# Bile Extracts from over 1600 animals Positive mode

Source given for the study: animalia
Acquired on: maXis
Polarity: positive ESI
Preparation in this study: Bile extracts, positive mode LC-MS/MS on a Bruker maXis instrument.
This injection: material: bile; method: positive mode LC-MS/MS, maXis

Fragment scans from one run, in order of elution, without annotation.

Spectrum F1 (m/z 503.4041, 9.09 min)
503.4049 = 999 | 400.2794 = 243 | 501.4317 = 129
461.3541 = 112 | 501.3852 = 107 | 430.3334 = 96
462.3602 = 69 | 418.2996 = 61 | 401.2864 = 59
402.2904 = 52 | 444.3419 = 51 | 460.3461 = 49
463.3460 = 41 | 223.0942 = 39 | 184.8903 = 31
403.3030 = 28 | 500.3988 = 28 | 443.3457 = 26
501.5193 = 24 | 192.0630 = 23 | 374.3123 = 23
448.3389 = 22 | 420.2904 = 21 | 433.3385 = 20
150.0513 = 19 | 442.3458 = 19 | 500.5160 = 18
449.3042 = 18

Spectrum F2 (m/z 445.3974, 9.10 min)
445.3999 = 999 | 375.2068 = 388 | 443.3806 = 364
404.3105 = 284 | 364.2472 = 191 | 333.1668 = 182
405.3181 = 180 | 149.0269 = 175 | 443.3421 = 154
95.0853 = 102 | 376.2159 = 98 | 388.2079 = 96
415.3429 = 79 | 402.2957 = 78 | 414.3429 = 75
128.9452 = 73 | 275.1207 = 63 | 362.2826 = 63
250.1626 = 60 | 249.1558 = 59 | 158.9568 = 57

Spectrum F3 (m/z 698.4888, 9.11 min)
698.4809 = 999 | 695.5166 = 397 | 696.4618 = 191
696.5273 = 189 | 695.4641 = 187 | 226.9499 = 174
695.4214 = 135 | 375.2083 = 134 | 560.4324 = 111
365.1243 = 103 | 158.9650 = 99 | 629.4879 = 96
696.6528 = 96 | 696.1328 = 95 | 559.4308 = 89
254.1173 = 82 | 695.1711 = 72 | 359.2130 = 71
311.2553 = 71 | 141.0409 = 68 | 666.3791 = 66
695.0937 = 66 | 637.3319 = 64 | 141.0636 = 63
642.4413 = 62 | 335.2075 = 60 | 292.1538 = 57
293.1403 = 57

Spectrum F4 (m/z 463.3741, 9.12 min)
463.3699 = 999 | 461.3957 = 654 | 421.3274 = 201
422.2890 = 98 | 422.3243 = 89 | 460.4117 = 88
419.3537 = 73 | 165.0904 = 63 | 360.2589 = 61
207.1281 = 59 | 426.2182 = 59 | 135.0098 = 58
323.3215 = 58 | 460.3693 = 55 | 158.9694 = 52
141.0411 = 50 | 229.0170 = 50 | 378.2650 = 50
155.0947 = 49 | 200.9544 = 48 | 195.1051 = 46
114.0876 = 46 | 149.0939 = 46 | 152.1058 = 46
388.3528 = 46 | 362.2451 = 44

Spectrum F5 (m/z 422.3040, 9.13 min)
422.3052 = 999 | 394.3091 = 157 | 395.3034 = 86
378.3030 = 39 | 321.1477 = 39 | 379.2146 = 31
420.3550 = 24 | 420.2797 = 22 | 221.0590 = 20
379.3038 = 20 | 203.0475 = 19 | 411.2788 = 18
407.2645 = 17 | 218.9272 = 16 | 394.2047 = 15
378.2285 = 13 | 331.3182 = 13 | 380.2178 = 12
364.2395 = 11 | 354.2365 = 11 | 419.3659 = 11
95.0909 = 10 | 396.3058 = 10 | 379.1794 = 10
359.2290 = 10 | 335.1824 = 9 | 194.1505 = 9
222.9102 = 9

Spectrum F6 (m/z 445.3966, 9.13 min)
445.3948 = 999 | 404.3148 = 288 | 375.2113 = 235
405.3218 = 167 | 443.3496 = 163 | 443.3983 = 163
376.2135 = 130 | 386.3518 = 100 | 406.3145 = 91
377.2251 = 80 | 442.4268 = 73 | 333.1569 = 70
195.0685 = 64 | 375.1742 = 60 | 149.0221 = 60
405.2036 = 57 | 377.1991 = 56 | 414.3426 = 52
356.3300 = 51 | 386.2633 = 51 | 390.2991 = 50
406.2618 = 50 | 245.1240 = 45 | 277.1437 = 45
184.8839 = 43

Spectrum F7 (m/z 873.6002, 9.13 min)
873.6013 = 999 | 447.3797 = 648 | 449.3613 = 622
871.6484 = 348 | 375.2090 = 286 | 226.9516 = 271
448.3844 = 266 | 463.3760 = 218 | 871.5881 = 215
871.5386 = 180 | 459.3982 = 171 | 445.3728 = 170
446.3952 = 167 | 450.3722 = 152 | 519.4014 = 150
365.1302 = 135 | 523.4534 = 120 | 445.4072 = 114
451.3620 = 111 | 533.3906 = 100 | 449.3003 = 98
870.5962 = 93 | 461.3947 = 91 | 461.3633 = 90
375.1366 = 86 | 735.4893 = 84 | 362.9239 = 77
465.3574 = 77

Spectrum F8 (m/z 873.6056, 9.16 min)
873.6033 = 999 | 449.3584 = 439 | 447.3807 = 425
375.2171 = 263 | 871.6506 = 242 | 463.3720 = 235
365.1358 = 225 | 450.3592 = 175 | 226.9496 = 166
461.3915 = 155 | 521.4108 = 155 | 446.4088 = 123
445.3713 = 115 | 517.4233 = 108 | 531.4319 = 106
376.2093 = 100 | 521.3616 = 95 | 533.4073 = 95
463.3292 = 82 | 519.4282 = 81 | 465.3967 = 78
448.4176 = 77 | 477.3678 = 74 | 520.4547 = 73
445.4135 = 70 | 362.9329 = 70 | 448.3577 = 70
870.5505 = 68

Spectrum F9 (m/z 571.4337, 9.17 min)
571.4327 = 999 | 569.4832 = 94 | 569.4155 = 62
275.1643 = 31 | 245.0756 = 31 | 568.5759 = 26
319.1522 = 24 | 531.4051 = 23 | 569.5853 = 22
514.3886 = 21 | 528.4006 = 19 | 257.1532 = 19
472.3457 = 18 | 568.4647 = 18 | 515.3757 = 18
569.3237 = 18 | 531.3341 = 17 | 503.4058 = 17
505.4224 = 16 | 513.4183 = 16 | 568.4169 = 16
513.3652 = 16 | 527.3591 = 16 | 183.0696 = 15
569.5621 = 15 | 293.2096 = 14 | 228.1100 = 14
118.0916 = 14

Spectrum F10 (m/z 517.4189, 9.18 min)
517.4210 = 999 | 400.2842 = 437 | 515.4376 = 349
444.3472 = 212 | 418.2877 = 207 | 442.3352 = 158
401.2820 = 149 | 416.3112 = 140 | 458.3664 = 138
460.3399 = 136 | 475.3714 = 125 | 434.3268 = 117
477.3657 = 90 | 419.2977 = 88 | 514.4255 = 86
474.3751 = 84 | 476.3521 = 81 | 462.3464 = 80
178.0864 = 76 | 474.3191 = 74 | 461.3296 = 70
476.3863 = 70 | 417.3197 = 70 | 456.3463 = 67
386.3002 = 65 | 459.4003 = 65 | 414.3058 = 64
456.3810 = 59

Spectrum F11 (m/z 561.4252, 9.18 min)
559.4664 = 999 | 519.3810 = 486 | 558.4253 = 207
520.3649 = 166 | 558.4825 = 105 | 475.3651 = 102
491.3653 = 101 | 417.2980 = 97 | 521.3784 = 91
418.2673 = 90 | 457.3353 = 84 | 458.3187 = 68
517.4106 = 68 | 501.3804 = 61 | 519.2947 = 60
178.0822 = 59 | 165.0932 = 56 | 419.2794 = 54
417.2730 = 54 | 263.1270 = 52 | 518.3686 = 51
404.2474 = 50 | 506.3983 = 50 | 559.2918 = 49
421.3224 = 48 | 440.3224 = 47 | 477.3517 = 47
293.2225 = 47

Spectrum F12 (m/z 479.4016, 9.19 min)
479.4005 = 999 | 477.3779 = 388 | 195.1355 = 273
374.2709 = 164 | 435.3583 = 163 | 477.3208 = 152
476.3763 = 119 | 402.2835 = 101 | 437.3493 = 96
426.3289 = 83 | 476.3181 = 81 | 413.3046 = 77
375.2698 = 68 | 435.2865 = 65 | 476.4189 = 57
437.2569 = 56 | 225.1180 = 53 | 417.3591 = 53
446.3913 = 51 | 423.2588 = 47 | 438.3366 = 47
179.0757 = 45 | 437.2041 = 45 | 196.1457 = 44
388.2770 = 44 | 440.3483 = 44 | 409.1786 = 43
436.3450 = 43

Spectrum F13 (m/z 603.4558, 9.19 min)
601.4525 = 999 | 603.4601 = 578 | 486.3655 = 318
175.0737 = 277 | 471.3380 = 174 | 487.3686 = 159
601.3484 = 137 | 600.5067 = 99 | 251.1297 = 74
600.4485 = 67 | 561.4053 = 60 | 176.0806 = 54
560.4035 = 49 | 559.3814 = 47 | 469.3527 = 45
321.2473 = 45 | 545.4066 = 41 | 267.1195 = 40
544.4034 = 40 | 563.3981 = 38 | 543.3573 = 38
319.1830 = 36 | 535.4139 = 36 | 502.3757 = 36
564.3764 = 36 | 193.0859 = 34 | 519.3412 = 34
472.3610 = 34

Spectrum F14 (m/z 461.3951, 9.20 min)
461.3965 = 999 | 459.4189 = 181 | 459.3758 = 151
421.3228 = 107 | 419.3209 = 106 | 458.4732 = 96
419.3525 = 87 | 418.3455 = 71 | 458.3642 = 61
419.2633 = 57 | 420.3183 = 56 | 459.2686 = 39
360.2426 = 37 | 139.0791 = 33 | 95.0799 = 33
459.4628 = 32 | 360.2969 = 31 | 122.1021 = 30
149.0248 = 28 | 123.1108 = 26 | 458.4018 = 26
323.0937 = 25 | 378.2540 = 25 | 459.3001 = 25
172.0412 = 25 | 218.1504 = 25 | 400.3492 = 22
225.0942 = 22

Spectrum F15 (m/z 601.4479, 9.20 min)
601.4547 = 999 | 599.5068 = 450 | 486.3708 = 301
471.3389 = 202 | 175.0739 = 171 | 487.3736 = 165
599.3717 = 139 | 598.4906 = 107 | 501.3571 = 100
598.6328 = 97 | 544.3889 = 91 | 561.4016 = 89
598.4569 = 86 | 560.4457 = 84 | 158.9643 = 84
559.4098 = 63 | 193.0804 = 62 | 472.3452 = 61
486.2836 = 61 | 543.4387 = 61 | 500.3854 = 61
543.4734 = 61 | 515.3786 = 59 | 598.5480 = 58
277.1486 = 52 | 559.3672 = 50 | 473.3522 = 47
544.4617 = 47

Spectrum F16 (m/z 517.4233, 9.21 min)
517.4192 = 999 | 400.2809 = 365 | 515.4392 = 361
414.2970 = 158 | 401.2883 = 147 | 444.3469 = 146
418.2982 = 141 | 475.3763 = 135 | 477.3648 = 132
476.3729 = 131 | 458.3539 = 127 | 459.3654 = 114
416.3190 = 113 | 515.3483 = 111 | 474.3691 = 99
514.4302 = 96 | 462.3608 = 85 | 434.3294 = 77
460.3277 = 73 | 457.3842 = 64 | 447.3785 = 62
158.9664 = 61 | 251.1156 = 54 | 445.3438 = 53
419.2989 = 52 | 415.3103 = 52 | 478.3347 = 52
167.0578 = 44

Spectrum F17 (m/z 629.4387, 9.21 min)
573.3744 = 999 | 627.4713 = 407 | 574.3790 = 273
626.4111 = 132 | 626.5907 = 114 | 575.3705 = 109
571.5090 = 100 | 561.4911 = 93 | 573.2797 = 93
560.2687 = 91 | 627.3347 = 84 | 626.5002 = 82
293.1923 = 79 | 503.4049 = 76 | 627.3851 = 75
375.2458 = 73 | 571.3901 = 68 | 586.5516 = 67
589.4371 = 66 | 291.1405 = 63 | 319.2279 = 62
569.4691 = 61 | 574.3196 = 61 | 627.6266 = 60
333.1683 = 60 | 515.4070 = 59 | 375.2065 = 57
590.4267 = 57

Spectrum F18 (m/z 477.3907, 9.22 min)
477.3868 = 999 | 475.4081 = 671 | 475.3635 = 408
195.1394 = 262 | 374.2667 = 213 | 205.0558 = 144
435.3268 = 127 | 235.1778 = 120 | 393.2789 = 115
205.0356 = 114 | 416.3181 = 114 | 474.4557 = 111
434.3568 = 108 | 474.4008 = 107 | 401.2886 = 104
213.0914 = 103 | 446.3800 = 102 | 375.2730 = 99
437.3476 = 91 | 207.1325 = 80 | 334.8995 = 79
461.4069 = 78 | 402.2996 = 77 | 113.0059 = 71
474.5023 = 71 | 418.3207 = 70 | 443.3926 = 66
437.2482 = 66

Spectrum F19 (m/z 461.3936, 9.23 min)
461.3927 = 999 | 459.3778 = 463 | 418.3335 = 162
407.3118 = 109 | 418.2826 = 92 | 378.2631 = 91
421.3320 = 86 | 458.4729 = 85 | 459.2923 = 82
97.1045 = 72 | 401.3619 = 61 | 221.1127 = 61
419.3343 = 61 | 421.2936 = 60 | 430.3641 = 57
458.4161 = 54 | 406.3353 = 53 | 294.9471 = 53
163.1166 = 52 | 440.3802 = 52 | 140.0320 = 52
459.4672 = 52 | 176.1144 = 47 | 210.1182 = 47
360.2560 = 46 | 254.1141 = 44 | 406.2698 = 44
420.3125 = 42

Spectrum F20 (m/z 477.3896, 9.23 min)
475.4146 = 999 | 475.3674 = 822 | 434.3511 = 396
435.3318 = 390 | 375.2711 = 384 | 195.1382 = 362
433.3406 = 341 | 474.3751 = 341 | 374.2819 = 294
122.1038 = 279 | 420.2862 = 273 | 402.2898 = 251
474.4275 = 251 | 374.3103 = 230 | 403.2970 = 217
205.0393 = 194 | 435.3860 = 190 | 392.2771 = 185
416.3399 = 183 | 240.0995 = 181 | 446.3844 = 170
374.2542 = 158 | 137.0589 = 156 | 135.0072 = 153
191.1282 = 153 | 292.2152 = 153 | 433.2964 = 153
461.4300 = 153

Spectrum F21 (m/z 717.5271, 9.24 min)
717.5221 = 999 | 497.2755 = 397 | 375.2092 = 148
365.1405 = 117 | 498.2813 = 86 | 715.5122 = 70
366.1375 = 67 | 376.2179 = 61 | 714.5255 = 49
715.5942 = 44 | 226.9551 = 44 | 441.2194 = 42
333.1537 = 31 | 715.6418 = 28 | 499.2822 = 27
365.0496 = 26 | 337.0995 = 26 | 347.1767 = 24
341.2179 = 23 | 513.4203 = 22 | 254.0641 = 21
232.8994 = 19 | 158.9631 = 19 | 589.4635 = 19
585.4399 = 18 | 604.5346 = 18 | 714.4357 = 18
442.2013 = 17

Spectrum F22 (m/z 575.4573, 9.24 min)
575.4594 = 999 | 573.4905 = 412 | 573.4464 = 381
489.3972 = 215 | 533.3987 = 192 | 514.3831 = 146
572.4127 = 121 | 532.4038 = 103 | 534.3732 = 84
472.3406 = 72 | 515.3974 = 63 | 461.3931 = 58
460.3059 = 56 | 520.3721 = 55 | 474.3232 = 55
532.4449 = 51 | 322.3054 = 51 | 151.0738 = 49
361.1810 = 43 | 473.3547 = 43 | 516.3566 = 41
535.4066 = 41 | 399.3551 = 41 | 572.5645 = 41
417.3651 = 40 | 572.3453 = 40 | 573.5696 = 39
375.2435 = 39

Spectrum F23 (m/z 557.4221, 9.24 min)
557.4241 = 999 | 555.4024 = 977 | 555.4713 = 439
499.3347 = 189 | 331.1468 = 167 | 500.3365 = 133
517.4180 = 111 | 555.3106 = 104 | 516.3835 = 104
554.4412 = 101 | 499.4247 = 100 | 517.3718 = 87
516.4191 = 84 | 519.4057 = 77 | 501.4667 = 76
491.4228 = 72 | 515.3969 = 71 | 218.9277 = 67
158.9594 = 65 | 138.0927 = 64 | 216.9241 = 60
516.3304 = 55 | 518.4283 = 55 | 180.0916 = 54
181.0930 = 54 | 458.3229 = 54 | 459.3001 = 52
518.3099 = 52

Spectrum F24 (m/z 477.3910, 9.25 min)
477.3890 = 999 | 475.4078 = 214 | 435.3352 = 124
434.3406 = 75 | 205.0431 = 73 | 436.3446 = 64
374.2601 = 64 | 135.0051 = 62 | 474.4497 = 59
416.3598 = 58 | 437.3468 = 46 | 392.2602 = 37
195.1385 = 36 | 432.3804 = 35 | 168.1451 = 35
388.2774 = 35 | 389.2849 = 32 | 375.2796 = 31
421.2890 = 29 | 380.3363 = 29 | 473.3922 = 28
143.0885 = 27 | 435.2575 = 27 | 135.1149 = 27
346.2600 = 27 | 414.3807 = 27 | 233.0647 = 27
402.2930 = 26

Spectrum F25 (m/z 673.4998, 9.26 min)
673.4987 = 999 | 629.3617 = 66 | 671.5001 = 51
671.5333 = 50 | 630.3754 = 49 | 670.5102 = 46
200.9487 = 37 | 671.4191 = 28 | 670.4429 = 19
375.2148 = 18 | 616.4822 = 17 | 631.3640 = 16
669.5291 = 15 | 629.2988 = 15 | 670.3852 = 15
671.6388 = 15 | 632.4518 = 15 | 605.4676 = 15
617.4431 = 14 | 549.4006 = 14 | 432.2084 = 13
631.4566 = 13 | 226.9477 = 13 | 184.0734 = 13
613.5410 = 12 | 209.0811 = 12 | 219.1026 = 11
319.2359 = 11

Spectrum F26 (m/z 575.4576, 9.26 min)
575.4546 = 999 | 573.4495 = 581 | 572.4411 = 160
533.4122 = 151 | 532.3939 = 92 | 535.3829 = 91
534.4315 = 84 | 573.3243 = 83 | 534.3870 = 79
572.5209 = 75 | 322.3084 = 73 | 489.3858 = 69
460.3023 = 67 | 517.3875 = 66 | 505.4220 = 63
489.3275 = 55 | 491.3985 = 54 | 514.3953 = 54
516.3880 = 54 | 459.3719 = 53 | 542.3989 = 50
472.3411 = 50 | 487.3875 = 49 | 458.3223 = 49
476.3734 = 49 | 200.9519 = 47 | 279.1904 = 47
249.1440 = 46

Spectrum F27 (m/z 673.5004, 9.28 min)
673.5004 = 999 | 629.3715 = 105 | 671.5206 = 53
671.4637 = 48 | 671.5651 = 47 | 200.9533 = 41
630.3748 = 39 | 670.4892 = 26 | 671.6201 = 25
671.3853 = 22 | 631.3822 = 19 | 535.4301 = 17
670.5502 = 16 | 376.2210 = 16 | 603.4882 = 15
605.4843 = 15 | 226.9461 = 15 | 670.5878 = 14
630.3045 = 14 | 265.1203 = 13 | 375.2122 = 13
613.4593 = 13 | 613.5520 = 13 | 671.6645 = 11
629.2794 = 11 | 475.3886 = 11 | 613.3995 = 11
279.1217 = 11

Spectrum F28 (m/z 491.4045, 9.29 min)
491.4055 = 999 | 449.3548 = 754 | 388.2843 = 559
450.3605 = 259 | 416.3174 = 239 | 489.4141 = 193
402.3051 = 186 | 389.2871 = 156 | 417.3130 = 135
489.3742 = 119 | 448.3409 = 111 | 406.2852 = 95
430.3253 = 91 | 374.2710 = 90 | 488.4162 = 86
418.3175 = 81 | 451.3222 = 63 | 403.2997 = 62
451.3632 = 47 | 452.3499 = 47 | 488.3276 = 45
392.2926 = 42 | 447.3332 = 41 | 417.2677 = 40
390.2916 = 40 | 178.0911 = 39 | 431.3359 = 38
304.2801 = 37

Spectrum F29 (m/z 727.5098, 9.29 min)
375.2144 = 999 | 727.5068 = 321 | 376.2144 = 253
685.4377 = 223 | 661.4797 = 175 | 178.0870 = 171
301.1451 = 158 | 725.5286 = 94 | 725.4735 = 92
373.1993 = 88 | 377.2125 = 73 | 686.4435 = 68
657.5147 = 58 | 216.9232 = 56 | 226.9556 = 49
449.3711 = 48 | 662.4919 = 47 | 659.5121 = 46
661.4185 = 45 | 685.3430 = 43 | 447.3658 = 43
564.4341 = 41 | 200.9569 = 40 | 594.4443 = 39
435.2997 = 39 | 591.3441 = 39 | 218.9132 = 36
724.4988 = 36

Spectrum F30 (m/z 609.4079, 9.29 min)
200.9525 = 999 | 607.4860 = 366 | 607.4400 = 331
336.9230 = 240 | 606.4752 = 234 | 606.4551 = 211
606.5441 = 93 | 543.4602 = 89 | 375.2000 = 83
551.3962 = 79 | 365.1216 = 78 | 606.5889 = 72
264.2039 = 72 | 477.3856 = 69 | 294.3177 = 68
607.3412 = 67 | 139.0396 = 66 | 226.9581 = 62
153.0520 = 60 | 541.3739 = 59 | 550.4233 = 57
461.3495 = 57 | 588.3970 = 54 | 505.3842 = 53
471.3645 = 52 | 209.1238 = 52 | 151.1500 = 51
326.2121 = 51

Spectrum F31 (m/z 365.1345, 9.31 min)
365.1312 = 999 | 363.1958 = 140 | 95.0875 = 125
243.0942 = 114 | 323.1886 = 92 | 184.8920 = 86
363.3233 = 85 | 281.1273 = 76 | 226.9463 = 74
158.9682 = 68 | 231.0631 = 67 | 323.1288 = 67
293.1376 = 64 | 262.1689 = 62 | 325.1660 = 58
97.1036 = 56 | 280.1461 = 52 | 363.2325 = 52

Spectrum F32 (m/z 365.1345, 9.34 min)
365.1346 = 999 | 363.2148 = 134 | 158.9628 = 131
243.1006 = 100 | 163.0752 = 94 | 184.8897 = 78
226.9442 = 77 | 323.1688 = 60 | 105.0771 = 58
324.1140 = 54 | 210.9512 = 49 | 105.0414 = 44
279.0750 = 42 | 265.1508 = 41 | 281.1492 = 41
323.2309 = 41 | 321.1683 = 40

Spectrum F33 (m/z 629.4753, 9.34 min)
629.4781 = 999 | 627.5084 = 124 | 627.4677 = 88
627.4123 = 51 | 626.4312 = 46 | 626.5027 = 41
571.4688 = 35 | 626.6291 = 33 | 626.5670 = 29
317.1810 = 27 | 560.2719 = 26 | 561.4457 = 26
402.2498 = 25 | 589.4377 = 24 | 333.1614 = 23
572.5080 = 22 | 277.1894 = 22 | 559.4215 = 21
545.4191 = 21 | 375.1931 = 20 | 590.4485 = 20
627.3655 = 20 | 207.0424 = 19 | 559.4604 = 19
375.2493 = 18 | 573.4727 = 18 | 200.9492 = 18
559.3641 = 18

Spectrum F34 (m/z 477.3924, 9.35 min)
475.4034 = 999 | 149.0221 = 283 | 435.3328 = 263
418.3779 = 248 | 446.3689 = 233 | 437.3629 = 229
135.0084 = 228 | 388.3068 = 219 | 474.4305 = 213
475.2703 = 211 | 475.3368 = 190 | 433.3097 = 181
442.3587 = 162 | 432.3543 = 156 | 205.0443 = 148
123.1170 = 144 | 414.3391 = 133 | 434.3357 = 133
155.0813 = 127 | 162.0931 = 127 | 181.1005 = 124
166.0833 = 122 | 136.0734 = 116 | 148.9975 = 116
393.2785 = 115 | 474.3412 = 113 | 392.2504 = 112
399.3792 = 112

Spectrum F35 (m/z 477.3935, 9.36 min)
475.4137 = 999 | 437.3562 = 345 | 435.3511 = 341
149.0229 = 222 | 205.0519 = 207 | 446.3657 = 199
474.4271 = 178 | 135.0029 = 165 | 474.3889 = 151
195.1322 = 131 | 374.2767 = 115 | 419.3409 = 115
392.2763 = 113 | 445.3827 = 111 | 433.3215 = 109
137.1444 = 103 | 276.1232 = 103 | 334.3429 = 101
113.0305 = 94 | 395.1310 = 94 | 475.2735 = 94
210.1171 = 93 | 418.3773 = 93 | 412.1328 = 92
182.0965 = 89 | 325.1960 = 89

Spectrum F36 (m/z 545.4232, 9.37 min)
545.4207 = 999 | 503.3694 = 990 | 504.3794 = 453
543.4554 = 366 | 193.0143 = 246 | 305.1364 = 156
505.3877 = 154 | 487.4100 = 116 | 484.3808 = 75
485.4380 = 69 | 183.0601 = 65 | 135.0076 = 64
543.1195 = 59 | 542.3990 = 55 | 459.3901 = 55
506.3649 = 54 | 473.3715 = 52 | 542.4816 = 49
211.0227 = 48 | 502.3952 = 48 | 503.2380 = 45
347.1646 = 44 | 205.0424 = 41 | 502.4258 = 41
226.9635 = 40 | 501.3413 = 39 | 485.3368 = 38
543.3096 = 37

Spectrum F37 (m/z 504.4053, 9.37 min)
402.2986 = 999 | 403.3015 = 303 | 388.2838 = 207
420.3054 = 184 | 462.3629 = 142 | 444.3509 = 99
463.3529 = 93 | 430.3364 = 93 | 421.3078 = 89
501.4400 = 87 | 416.3138 = 81 | 448.3442 = 79
404.3062 = 71 | 501.3981 = 54 | 502.4633 = 53
389.2855 = 53 | 502.4276 = 42 | 421.2649 = 41
406.2779 = 39 | 400.2818 = 37 | 417.3168 = 37
374.3080 = 32 | 402.2086 = 29 | 431.3483 = 27
445.3573 = 24 | 460.3758 = 24 | 404.2650 = 22
231.0651 = 22

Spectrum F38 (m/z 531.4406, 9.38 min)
531.4409 = 999 | 529.4316 = 433 | 458.3642 = 258
476.3709 = 164 | 430.3298 = 146 | 490.3944 = 141
428.3102 = 132 | 431.3359 = 120 | 491.3679 = 111
491.4006 = 106 | 488.4048 = 104 | 237.0988 = 98
448.3507 = 97 | 456.3511 = 96 | 528.4435 = 90
430.2899 = 90 | 489.3931 = 85 | 402.3285 = 84
158.9660 = 84 | 459.3556 = 73 | 475.3398 = 70
446.3314 = 67 | 221.1180 = 66 | 487.3857 = 64
489.3541 = 64 | 178.0868 = 62 | 470.3797 = 60
458.2951 = 58

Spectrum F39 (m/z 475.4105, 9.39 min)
475.4062 = 999 | 473.4356 = 185 | 473.3939 = 162
374.2831 = 98 | 435.3412 = 85 | 472.4484 = 71
434.3233 = 71 | 200.9520 = 64 | 473.3251 = 59
414.3960 = 57 | 472.4982 = 53 | 435.2807 = 49
434.3641 = 43 | 391.2733 = 41 | 149.0858 = 40
337.1125 = 40 | 433.3219 = 39 | 444.3840 = 39
472.3785 = 36 | 433.3573 = 33 | 414.3528 = 33
417.3496 = 33 | 252.2324 = 32 | 179.0921 = 32
287.2106 = 31 | 446.3644 = 31 | 392.3088 = 30
431.3566 = 30

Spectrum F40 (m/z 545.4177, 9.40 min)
503.3696 = 999 | 504.3754 = 448 | 543.4445 = 446
505.3860 = 239 | 193.0149 = 193 | 543.3867 = 131
487.3647 = 106 | 487.4303 = 98 | 183.0647 = 95
446.3460 = 83 | 502.3978 = 76 | 193.1232 = 68
501.3734 = 66 | 506.3870 = 66 | 442.3242 = 65
542.4437 = 64 | 305.1090 = 61 | 462.3644 = 61
473.3300 = 61 | 391.3210 = 58 | 486.3988 = 58
232.0996 = 57 | 488.3611 = 57 | 305.1355 = 57
458.3944 = 55 | 506.3427 = 55 | 434.3488 = 53
207.0940 = 52

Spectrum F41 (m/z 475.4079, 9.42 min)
475.4140 = 999 | 473.4348 = 230 | 473.4037 = 220
200.9488 = 183 | 473.4942 = 124 | 374.2658 = 119
433.3597 = 99 | 473.3393 = 98 | 442.3769 = 96
434.3412 = 89 | 472.4456 = 86 | 337.1102 = 84
205.0456 = 80 | 414.4066 = 80 | 392.3138 = 79
433.3253 = 77 | 433.2559 = 74 | 432.3465 = 72
393.3199 = 68 | 472.4997 = 65 | 435.3428 = 62
472.4023 = 62 | 414.3528 = 56 | 135.0017 = 53
446.3581 = 53 | 212.2115 = 52 | 392.2731 = 49
178.0282 = 45

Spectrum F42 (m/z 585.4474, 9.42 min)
585.4470 = 999 | 583.5006 = 20 | 583.4592 = 18
333.1693 = 16 | 582.4648 = 13 | 541.4402 = 9
405.2846 = 8 | 486.3510 = 6 | 517.4324 = 6
457.3628 = 5 | 529.3508 = 5

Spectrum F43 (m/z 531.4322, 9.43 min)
531.4291 = 999 | 529.4484 = 403 | 428.3235 = 308
430.3060 = 260 | 237.1090 = 258 | 529.4070 = 230
488.4107 = 210 | 458.3754 = 199 | 158.9649 = 193
448.3397 = 182 | 430.3361 = 175 | 491.3649 = 147
490.3577 = 136 | 490.4158 = 133 | 476.3820 = 133
226.9482 = 120 | 529.3301 = 115 | 488.3723 = 111
449.3411 = 96 | 429.3381 = 95 | 195.0591 = 92
457.3324 = 91 | 528.4208 = 89 | 263.1704 = 82
528.5640 = 81 | 459.3648 = 78 | 474.3502 = 74
263.1304 = 72

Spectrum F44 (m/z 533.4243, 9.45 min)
531.4366 = 999 | 533.4288 = 731 | 530.4681 = 279
488.4085 = 265 | 530.4280 = 257 | 458.3727 = 235
430.3150 = 226 | 531.4985 = 214 | 490.3918 = 199
472.3719 = 178 | 237.1147 = 176 | 491.3854 = 166
448.3404 = 147 | 428.3145 = 143 | 476.3609 = 121
470.3997 = 115 | 489.3533 = 110 | 458.3143 = 107
158.9642 = 104 | 237.0943 = 103 | 431.3307 = 101
493.3759 = 98 | 429.3222 = 94 | 473.3990 = 94
429.2913 = 90 | 449.3198 = 90 | 489.4045 = 90
263.1820 = 89

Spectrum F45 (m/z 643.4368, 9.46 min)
641.4846 = 999 | 641.5357 = 762 | 640.5153 = 626
375.2083 = 602 | 641.4326 = 602 | 365.1295 = 495
366.1379 = 401 | 603.4738 = 296 | 573.4363 = 281
585.4910 = 260 | 603.4307 = 246 | 583.4938 = 231
586.4130 = 222 | 587.4707 = 215 | 641.6283 = 215
639.5444 = 212 | 641.3834 = 206 | 585.4615 = 204
376.2215 = 197 | 586.4621 = 195 | 577.4587 = 177
575.4544 = 165 | 363.1481 = 163 | 387.3284 = 163
207.1085 = 161 | 475.4025 = 161 | 572.5355 = 152
237.1530 = 147

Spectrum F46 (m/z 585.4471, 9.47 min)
585.4458 = 999 | 583.4886 = 84 | 333.1641 = 20
405.2980 = 11 | 334.1725 = 9 | 486.3487 = 9
541.4572 = 9 | 487.3640 = 7 | 582.5123 = 7
547.3993 = 5

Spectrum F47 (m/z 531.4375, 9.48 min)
531.4399 = 999 | 529.4560 = 218 | 529.4225 = 171
489.4046 = 130 | 489.3726 = 110 | 430.3246 = 103
458.3443 = 72 | 488.3907 = 72 | 428.3157 = 68
490.3802 = 66 | 472.3828 = 60 | 528.4633 = 53
429.3063 = 52 | 237.1044 = 49 | 261.1085 = 45
237.0782 = 44 | 528.5453 = 42 | 207.0990 = 41
491.3792 = 41 | 471.3480 = 41 | 500.4030 = 41
477.3765 = 40 | 402.3439 = 37 | 431.3278 = 36
474.3506 = 36 | 158.9650 = 36 | 291.2196 = 35
448.3461 = 35

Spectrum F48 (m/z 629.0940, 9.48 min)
627.4995 = 999 | 627.4573 = 795 | 561.4487 = 581
626.4445 = 468 | 562.4466 = 464 | 626.4890 = 301
626.6317 = 265 | 491.4120 = 256 | 158.9667 = 219
625.5127 = 184 | 598.4539 = 140 | 375.2070 = 137
625.4398 = 135 | 625.6031 = 124 | 175.1266 = 114
513.3922 = 112 | 319.1900 = 108 | 218.9208 = 105
570.4043 = 104 | 589.4355 = 104 | 559.4371 = 100
625.3837 = 96 | 490.4054 = 95 | 599.4701 = 95
588.4742 = 94 | 285.2934 = 93 | 562.3533 = 93
566.4152 = 92

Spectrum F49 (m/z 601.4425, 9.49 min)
545.3817 = 999 | 599.4629 = 494 | 546.3851 = 317
599.5403 = 232 | 547.3836 = 154 | 599.4068 = 141
598.4470 = 140 | 475.3675 = 132 | 560.4047 = 111
158.9657 = 93 | 542.4167 = 89 | 559.3780 = 75
599.6276 = 75 | 598.5984 = 73 | 226.9425 = 70
216.9193 = 64 | 389.3271 = 63 | 599.3314 = 63
123.0302 = 62 | 200.9554 = 62 | 487.4313 = 62
535.4301 = 62 | 540.4013 = 61 | 598.4116 = 60
259.0859 = 59 | 532.4508 = 58 | 307.0884 = 55
343.2600 = 54

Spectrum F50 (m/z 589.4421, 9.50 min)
589.4412 = 999 | 586.4503 = 221 | 587.4490 = 216
405.2985 = 132 | 487.3702 = 75 | 165.0892 = 65
485.3559 = 61 | 486.3644 = 43 | 193.0824 = 40
337.1731 = 25 | 406.3068 = 23 | 547.4147 = 22
488.3821 = 21 | 585.4364 = 19 | 503.3629 = 18
406.2843 = 17 | 586.5508 = 17 | 546.4398 = 16
405.2275 = 15 | 166.0932 = 15 | 149.0879 = 14
375.2135 = 13 | 504.3707 = 13 | 473.3955 = 12
549.3684 = 12 | 531.4700 = 11 | 407.2969 = 11
517.4097 = 10

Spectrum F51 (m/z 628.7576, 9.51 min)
561.4543 = 999 | 625.6302 = 852 | 626.4799 = 808
626.6504 = 800 | 625.4518 = 732 | 562.4433 = 506
625.5266 = 473 | 343.2265 = 455 | 341.3630 = 407
626.4179 = 407 | 226.9510 = 357 | 429.2307 = 340
312.3197 = 333 | 598.4339 = 331 | 491.3995 = 322
559.4802 = 318 | 567.4185 = 318 | 588.4551 = 313
218.9124 = 302 | 628.7664 = 302 | 588.4261 = 296
575.4097 = 278 | 587.4487 = 272 | 589.4102 = 272
200.9516 = 250 | 375.2141 = 241 | 572.3490 = 241
359.2296 = 230
